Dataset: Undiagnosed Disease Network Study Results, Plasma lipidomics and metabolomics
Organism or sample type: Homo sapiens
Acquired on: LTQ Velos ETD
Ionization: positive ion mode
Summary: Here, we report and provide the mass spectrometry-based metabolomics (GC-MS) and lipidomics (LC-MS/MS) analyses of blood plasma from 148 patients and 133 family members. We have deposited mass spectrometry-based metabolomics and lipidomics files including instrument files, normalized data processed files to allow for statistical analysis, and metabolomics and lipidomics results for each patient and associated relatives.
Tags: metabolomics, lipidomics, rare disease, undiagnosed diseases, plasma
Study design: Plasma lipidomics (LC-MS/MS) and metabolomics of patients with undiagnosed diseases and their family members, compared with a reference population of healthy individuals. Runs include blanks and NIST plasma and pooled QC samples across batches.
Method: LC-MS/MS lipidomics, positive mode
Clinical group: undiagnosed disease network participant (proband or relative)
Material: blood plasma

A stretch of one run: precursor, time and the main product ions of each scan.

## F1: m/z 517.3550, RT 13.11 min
(499.4550,100)
(459.0414,22)
(467.4948,16)
(485.4846,14)
(432.1430,13)
(433.1064,12)
(481.4790,10)
(434.8863,9)
(419.3271,9)
(457.2440,8)
(512.1255,7)
(265.2334,5)
(255.1652,5)
(129.0476,4)

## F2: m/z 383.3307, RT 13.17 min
(365.3787,100)
(271.2414,21)
(323.1892,18)
(247.2474,15)
(163.1265,14)
(157.1228,11)
(355.3900,10)
(158.9670,8)
(239.2626,7)
(325.2430,7)
(175.1596,7)
(309.2828,7)
(257.2069,7)
(299.0497,6)
(301.0632,6)
(366.4067,6)
(189.1905,6)
(95.1081,5)
(327.2507,5)
(135.1751,5)
(107.1479,5)
(193.2005,5)
(324.3108,5)
(303.2861,4)
(215.2451,4)
(177.2005,4)
(160.9384,4)
(201.2330,4)

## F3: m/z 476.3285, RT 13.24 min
(459.2222,100)
(391.1067,23)
(458.3385,21)
(416.1290,12)
(357.2075,10)
(417.0135,10)
(433.0733,9)
(418.3212,9)
(394.0323,8)
(128.9453,7)
(395.0335,7)
(392.1537,7)
(457.4388,6)
(432.0023,6)
(441.2588,6)
(420.1929,6)
(359.2328,5)
(347.1486,5)
(414.2271,5)
(434.3008,5)
(361.0073,5)
(383.1507,4)
(364.2172,4)

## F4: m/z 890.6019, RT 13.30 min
(805.2012,100)
(808.4952,79)
(890.5987,77)
(833.3141,59)
(872.5589,59)
(832.1886,51)
(846.8708,47)
(809.2613,46)
(831.0669,27)
(807.7743,27)
(830.3297,22)
(805.8246,20)
(853.4863,20)
(873.3228,20)
(806.4915,17)
(859.7579,16)
(868.3962,14)
(590.2138,13)
(707.5915,12)
(860.8452,12)
(712.9759,12)
(631.7427,12)
(814.3157,11)
(758.5891,11)
(844.5148,10)
(587.5214,10)
(881.5840,10)
(591.2286,10)

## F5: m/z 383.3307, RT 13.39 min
(365.3352,100)
(247.2476,12)
(325.1663,11)
(157.1519,11)
(366.2009,11)
(327.0905,10)
(149.1474,9)
(295.2100,9)
(301.2032,9)
(163.1077,8)
(341.0531,7)
(271.1576,7)
(159.1032,6)
(171.2008,6)
(323.0726,6)
(145.0710,6)
(155.0392,6)
(213.2177,6)
(337.1216,6)
(296.1995,5)
(299.0731,5)
(243.2138,5)
(191.1038,5)
(129.0319,5)
(135.0225,5)
(211.1907,5)
(339.6616,4)

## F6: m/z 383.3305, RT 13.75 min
(365.3729,100)
(323.2724,14)
(247.2885,14)
(239.2046,12)
(366.3494,9)
(257.2608,8)
(253.2897,7)
(301.1671,6)
(298.2015,6)
(295.3544,6)
(285.3403,5)
(299.0543,5)
(327.1763,5)
(271.3240,5)
(201.2588,4)
(175.0592,4)
(209.2557,4)
(135.1513,4)

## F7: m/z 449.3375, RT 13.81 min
(431.3033,100)
(389.3247,35)
(417.4932,32)
(367.0353,30)
(413.3489,28)
(364.9774,24)
(440.7879,23)
(432.3644,19)
(391.3966,18)
(363.9897,15)
(343.1660,11)
(285.0501,8)
(305.1009,8)
(385.7298,7)
(367.9171,7)
(309.1792,7)
(433.2475,7)
(361.3902,7)
(296.2673,7)
(376.2940,6)
(307.0526,6)
(387.2249,6)
(283.2555,6)
(390.2810,5)
(217.1984,5)
(291.3207,5)
(347.9115,5)
(421.0534,5)

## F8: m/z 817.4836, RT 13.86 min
(282.9815,100)
(535.5002,30)
(557.4684,30)
(575.5027,5)

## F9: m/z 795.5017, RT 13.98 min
(458.2648,100)
(710.4204,35)
(713.2139,35)
(736.5498,19)
(735.4516,14)
(737.4912,13)
(777.6188,13)
(697.5764,10)
(711.3074,10)
(778.5502,8)
(305.9446,7)
(750.5510,7)
(776.8747,7)
(692.5567,6)
(619.1788,6)
(524.5631,6)
(535.5162,5)
(760.4280,5)
(696.5197,5)
(714.3027,5)
(675.4329,5)
(695.4749,5)
(625.4401,5)
(677.3162,5)
(765.2718,5)
(496.4575,4)

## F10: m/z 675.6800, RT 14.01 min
(184.0732,100)
(185.0769,30)
(186.0776,13)

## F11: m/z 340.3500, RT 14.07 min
(323.3342,100)
(305.3125,47)
(322.3666,14)
(304.3583,8)

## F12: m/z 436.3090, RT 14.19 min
(376.2687,100)
(418.4727,22)
(377.4120,20)
(349.1904,19)
(351.0688,17)
(391.3612,16)
(419.3214,14)
(427.9614,7)
(378.3596,7)
(400.2250,7)
(321.1466,6)
(324.2155,6)
(393.2402,6)
(379.2632,5)
(301.1682,5)
(348.3611,5)
(265.2699,4)
(401.4495,4)
(352.2512,4)
(404.4422,4)
